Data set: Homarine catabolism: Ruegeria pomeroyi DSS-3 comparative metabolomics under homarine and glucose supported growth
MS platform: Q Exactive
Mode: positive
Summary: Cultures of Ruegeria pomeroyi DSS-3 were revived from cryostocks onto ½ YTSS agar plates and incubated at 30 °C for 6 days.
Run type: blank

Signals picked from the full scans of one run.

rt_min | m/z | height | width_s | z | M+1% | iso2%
9.36 | 116.0709 | 6.1e4 | 24 | - | - | -
9.36 | 164.1364 | 2.7e4 | 41 | - | - | -
9.36 | 89.1160 | 2.7e4 | 24 | - | - | -
9.36 | 158.9811 | 2.1e4 | 49 | - | - | -
9.36 | 186.1853 | 1.7e4 | 32 | - | - | -
9.36 | 504.0124 | 1.6e4 | 18 | - | - | -
9.37 | 93.0219 | 9.0e4 | 5 | - | - | -
9.37 | 195.1215 | 4.2e4 | 20 | - | - | -
9.39 | 60.0673 | 2.4e4 | 8 | - | - | -
9.39 | 244.2637 | 1.8e4 | 15 | - | - | -
9.39 | 124.1120 | 1.6e4 | 13 | - | - | -
9.40 | 158.1176 | 6.5e4 | 14 | - | - | -
9.40 | 120.0957 | 2.8e4 | 6 | - | - | -
9.40 | 360.1803 | 2.0e4 | 8 | - | - | -
9.40 | 148.0969 | 1.7e4 | 15 | - | - | -
9.40 | 218.2116 | 1.7e4 | 28 | - | - | -
9.42 | 76.1035 | 6.6e4 | 12 | - | - | -
9.42 | 733.9955 | 3.1e4 | 41 | - | - | -
9.43 | 60.0582 | 1.6e5 | 7 | - | - | -
9.43 | 93.0219 | 8.1e4 | 7 | - | - | -
9.43 | 741.5645 | 2.6e4 | 13 | - | - | -
9.43 | 724.0127 | 2.5e4 | 45 | - | - | -
9.43 | 201.0920 | 2.4e4 | 16 | - | - | -
9.43 | 111.0394 | 2.2e4 | 9 | - | - | -
9.45 | 194.0097 | 4.6e4 | 48 | - | - | -
9.45 | 75.0972 | 2.7e4 | 9 | - | - | -
9.45 | 507.0462 | 1.7e4 | 10 | - | - | -
9.46 | 226.7669 | 2.5e4 | 36 | - | - | -
9.46 | 725.0487 | 2.5e4 | 33 | - | - | -
9.46 | 184.0303 | 1.8e4 | 59 | - | - | -
9.46 | 150.1027 | 1.7e4 | 11 | - | - | -
9.46 | 528.5540 | 1.7e4 | 8 | - | - | -
9.46 | 288.2893 | 1.5e4 | 6 | - | - | -
9.48 | 105.0451 | 5.3e4 | 166 | - | - | -
9.48 | 139.1230 | 5.1e4 | 371 | - | - | -
9.48 | 711.5693 | 3.8e4 | 11 | - | - | -
9.48 | 523.5622 | 1.6e4 | 9 | - | - | -
9.48 | 134.0966 | 1.5e4 | 9 | - | - | -
9.49 | 392.0516 | 5.6e4 | 26 | - | - | -
9.49 | 578.5609 | 3.9e4 | 22 | - | - | -
9.49 | 343.0056 | 3.7e4 | 35 | - | - | -
9.49 | 470.5581 | 3.2e4 | 23 | - | - | -
9.49 | 555.5348 | 2.3e4 | 22 | - | - | -
9.49 | 215.0879 | 1.7e4 | 15 | - | - | -
9.51 | 341.0452 | 6.9e4 | 30 | - | - | -
9.51 | 715.5631 | 3.4e4 | 22 | - | - | -
9.51 | 872.5748 | 2.9e4 | 16 | - | - | -
9.51 | 716.5616 | 2.7e4 | 17 | - | - | -
9.51 | 111.0808 | 1.8e4 | 23 | - | - | -
9.51 | 391.9602 | 1.4e4 | 7 | - | - | -
9.53 | 181.0376 | 1.6e5 | 35 | - | - | -
9.53 | 337.0511 | 7.3e4 | 23 | - | - | -
9.53 | 558.0511 | 4.7e4 | 19 | - | - | -
9.53 | 196.0069 | 3.8e4 | 39 | - | - | -
9.53 | 610.0554 | 3.6e4 | 9 | - | - | -
9.53 | 469.5592 | 2.2e4 | 8 | - | - | -
9.53 | 742.5636 | 1.8e4 | 18 | - | - | -
9.54 | 418.5533 | 1.3e5 | 25 | - | - | -
9.54 | 445.0548 | 1.2e5 | 31 | - | - | -
9.54 | 389.0562 | 1.0e5 | 31 | - | - | -
9.54 | 311.5484 | 9.3e4 | 22 | - | - | -
9.54 | 365.5503 | 7.5e4 | 30 | - | - | -
9.54 | 471.5570 | 5.1e4 | 14 | - | - | -
9.54 | 313.5456 | 4.7e4 | 27 | - | - | -
9.54 | 714.5642 | 4.4e4 | 13 | - | - | -
9.54 | 222.1125 | 4.2e4 | 134 | - | - | -
9.54 | 367.5472 | 3.4e4 | 26 | - | - | -
9.54 | 555.5556 | 3.2e4 | 32 | - | - | -
9.54 | 735.9933 | 2.7e4 | 15 | - | - | -
9.54 | 873.5728 | 2.6e4 | 13 | - | - | -
9.54 | 188.1280 | 1.7e4 | 4 | - | - | -
9.54 | 102.0666 | 1.6e4 | 10 | - | - | -
9.54 | 234.1852 | 1.5e4 | 6 | - | - | -
9.54 | 663.0584 | 1.4e4 | 7 | - | - | -
9.56 | 100.0761 | 1.4e5 | 124 | - | - | -
9.56 | 723.0518 | 1.0e5 | 32 | - | - | -
9.56 | 716.0246 | 9.5e4 | 49 | - | - | -
9.56 | 169.0721 | 7.7e4 | 12 | - | - | -
9.56 | 871.0781 | 7.4e4 | 22 | - | - | -
9.56 | 366.5487 | 6.8e4 | 24 | - | - | -
9.56 | 473.5540 | 5.4e4 | 14 | - | - | -
9.56 | 88.0642 | 3.4e4 | 25 | - | - | -
9.56 | 96.0561 | 2.9e4 | 18 | - | - | -
9.56 | 524.5604 | 2.6e4 | 21 | - | - | -
9.56 | 127.0616 | 1.9e4 | 15 | - | - | -
9.56 | 336.3257 | 1.6e4 | 6 | - | - | -
9.57 | 874.0737 | 1.6e5 | 24 | 1 | 66 | -
9.57 | 450.0478 | 1.5e5 | 34 | - | - | -
9.57 | 873.0753 | 1.5e5 | 24 | - | - | -
9.57 | 417.5548 | 1.1e5 | 26 | - | - | -
9.57 | 420.5505 | 9.2e4 | 22 | - | - | -
9.57 | 344.0413 | 6.2e4 | 34 | - | - | -
9.57 | 363.5532 | 4.3e4 | 17 | - | - | -
9.57 | 112.0621 | 3.8e4 | 20 | - | - | -
9.57 | 498.0579 | 3.5e4 | 22 | - | - | -
9.57 | 581.5576 | 2.8e4 | 26 | - | - | -
9.57 | 731.9991 | 2.7e4 | 36 | - | - | -
9.57 | 183.0346 | 2.6e4 | 36 | - | - | -
9.57 | 869.0793 | 2.6e4 | 17 | - | - | -
9.57 | 199.1804 | 2.4e4 | 19 | - | - | -
9.57 | 115.0504 | 1.8e4 | 8 | - | - | -
9.57 | 602.0676 | 1.7e4 | 21 | - | - | -
9.59 | 664.0578 | 7.0e4 | 31 | - | - | -
9.59 | 722.0166 | 5.7e4 | 50 | - | - | -
9.59 | 416.5561 | 5.4e4 | 16 | - | - | -
9.59 | 525.5584 | 4.4e4 | 20 | - | - | -
9.59 | 878.0658 | 3.9e4 | 21 | 1 | 64 | -
9.59 | 711.5683 | 3.6e4 | 13 | - | - | -
9.59 | 821.0693 | 3.5e4 | 26 | - | - | -
9.59 | 738.5698 | 3.4e4 | 19 | - | - | -
9.59 | 606.5610 | 2.6e4 | 21 | - | - | -
9.59 | 823.0660 | 2.4e4 | 26 | - | - | -
9.59 | 874.5706 | 2.4e4 | 24 | - | - | -
9.59 | 605.5623 | 2.0e4 | 11 | - | - | -
9.59 | 493.3264 | 1.5e4 | 7 | - | - | -
9.60 | 419.5519 | 1.1e5 | 28 | - | - | -
9.60 | 656.0693 | 1.0e5 | 31 | - | - | -
9.60 | 549.0645 | 7.1e4 | 25 | - | - | -
9.60 | 289.0409 | 5.9e4 | 31 | - | - | -
9.60 | 714.0285 | 5.6e4 | 45 | - | - | -
9.60 | 554.5564 | 5.4e4 | 25 | - | - | -
9.60 | 421.5488 | 5.4e4 | 22 | - | - | -
9.60 | 443.0578 | 4.8e4 | 21 | - | - | -
9.60 | 526.5569 | 3.6e4 | 21 | - | - | -
9.60 | 422.5474 | 3.5e4 | 20 | - | - | -
9.60 | 654.0722 | 3.4e4 | 23 | - | - | -
9.60 | 601.0686 | 2.7e4 | 32 | - | - | -
9.60 | 737.5696 | 2.6e4 | 8 | - | - | -
9.60 | 277.1367 | 2.5e4 | 9 | - | - | -
9.60 | 208.1696 | 2.3e4 | 21 | - | - | -
9.60 | 309.5513 | 2.1e4 | 16 | - | - | -
9.62 | 603.0658 | 1.2e5 | 27 | - | - | -
9.62 | 553.5583 | 6.1e4 | 22 | - | - | -
9.62 | 394.0486 | 4.6e4 | 16 | - | - | -
9.62 | 611.0543 | 4.5e4 | 31 | - | - | -
9.62 | 580.5584 | 3.2e4 | 13 | - | - | -
9.62 | 710.5707 | 2.6e4 | 12 | - | - | -
9.62 | 244.2633 | 1.5e4 | 10 | - | - | -
9.63 | 364.5517 | 6.7e4 | 18 | - | - | -
9.63 | 310.5500 | 5.5e4 | 21 | - | - | -
9.63 | 397.0445 | 3.9e4 | 34 | - | - | -
9.63 | 548.0660 | 3.4e4 | 29 | - | - | -
9.63 | 137.1155 | 3.2e4 | 22 | - | - | -
9.63 | 345.0025 | 2.5e4 | 35 | - | - | -
9.63 | 86.0970 | 2.2e4 | 14 | - | - | -
9.63 | 504.0122 | 1.9e4 | 23 | - | - | -
9.63 | 65.0267 | 1.7e4 | 19 | - | - | -
9.65 | 662.0605 | 1.5e5 | 34 | - | - | -
9.65 | 718.0214 | 1.2e5 | 48 | - | - | -
9.65 | 604.0647 | 9.9e4 | 23 | - | - | -
9.65 | 876.0709 | 8.9e4 | 26 | - | - | -
9.65 | 505.0482 | 6.9e4 | 35 | - | - | -
9.65 | 270.1480 | 5.1e4 | 44 | - | - | -
9.65 | 870.0783 | 4.3e4 | 23 | - | - | -
9.65 | 232.0438 | 2.8e4 | 33 | - | - | -
9.65 | 314.5440 | 2.6e4 | 27 | - | - | -
9.65 | 211.9843 | 2.5e4 | 30 | - | - | -
9.65 | 133.0631 | 2.2e4 | 25 | - | - | -
9.65 | 73.0348 | 2.1e4 | 20 | - | - | -
9.67 | 495.0628 | 1.5e5 | 29 | - | - | -
9.67 | 283.0498 | 1.5e5 | 33 | - | - | -
9.67 | 395.0473 | 1.3e5 | 27 | - | - | -
9.67 | 872.0768 | 1.1e5 | 23 | - | - | -
9.67 | 447.0517 | 1.1e5 | 28 | - | - | -
9.67 | 720.0185 | 1.0e5 | 45 | - | - | -
9.67 | 713.5664 | 5.6e4 | 12 | - | - | -
9.67 | 579.5602 | 5.2e4 | 11 | - | - | -
9.67 | 71.0378 | 4.4e4 | 29 | - | - | -
9.67 | 502.0514 | 2.6e4 | 32 | - | - | -
9.67 | 230.0469 | 2.6e4 | 34 | - | - | -
9.67 | 527.5551 | 2.5e4 | 28 | - | - | -
9.67 | 556.5340 | 2.0e4 | 7 | - | - | -
9.67 | 576.5632 | 1.8e4 | 12 | - | - | -
9.67 | 288.2895 | 1.7e4 | 29 | - | - | -
9.67 | 172.1526 | 1.5e4 | 10 | - | - | -
9.68 | 609.0572 | 1.3e5 | 28 | - | - | -
9.68 | 339.0483 | 1.2e5 | 31 | - | - | -
9.68 | 557.0527 | 8.1e4 | 24 | - | - | -
9.68 | 472.5554 | 6.2e4 | 23 | - | - | -
9.68 | 551.5604 | 5.1e4 | 24 | - | - | -
9.68 | 739.5683 | 3.2e4 | 23 | - | - | -
9.68 | 817.0750 | 2.7e4 | 30 | - | - | -
9.68 | 390.0546 | 2.6e4 | 9 | - | - | -
9.68 | 577.5626 | 2.4e4 | 9 | - | - | -
9.68 | 216.0953 | 1.9e4 | 16 | - | - | -
9.68 | 124.0759 | 1.7e4 | 25 | - | - | -
9.68 | 185.1286 | 1.4e4 | 5 | - | - | -
9.70 | 819.0722 | 3.6e4 | 33 | - | - | -
9.70 | 181.9989 | 2.3e4 | 39 | - | - | -
9.70 | 193.1588 | 2.0e4 | 8 | - | - | -
9.70 | 90.0612 | 1.8e4 | 7 | - | - | -
9.71 | 312.5470 | 8.2e4 | 26 | - | - | -
9.71 | 877.0687 | 5.8e4 | 29 | - | - | -
9.71 | 712.5677 | 5.7e4 | 7 | - | - | -
9.71 | 552.5593 | 5.3e4 | 22 | - | - | -
9.71 | 452.0449 | 4.4e4 | 32 | - | - | -
9.71 | 722.0504 | 2.6e4 | 32 | - | - | -
9.71 | 341.0085 | 2.0e4 | 42 | - | - | -
9.71 | 121.0762 | 1.8e4 | 17 | - | - | -
9.71 | 120.0558 | 1.6e4 | 7 | - | - | -
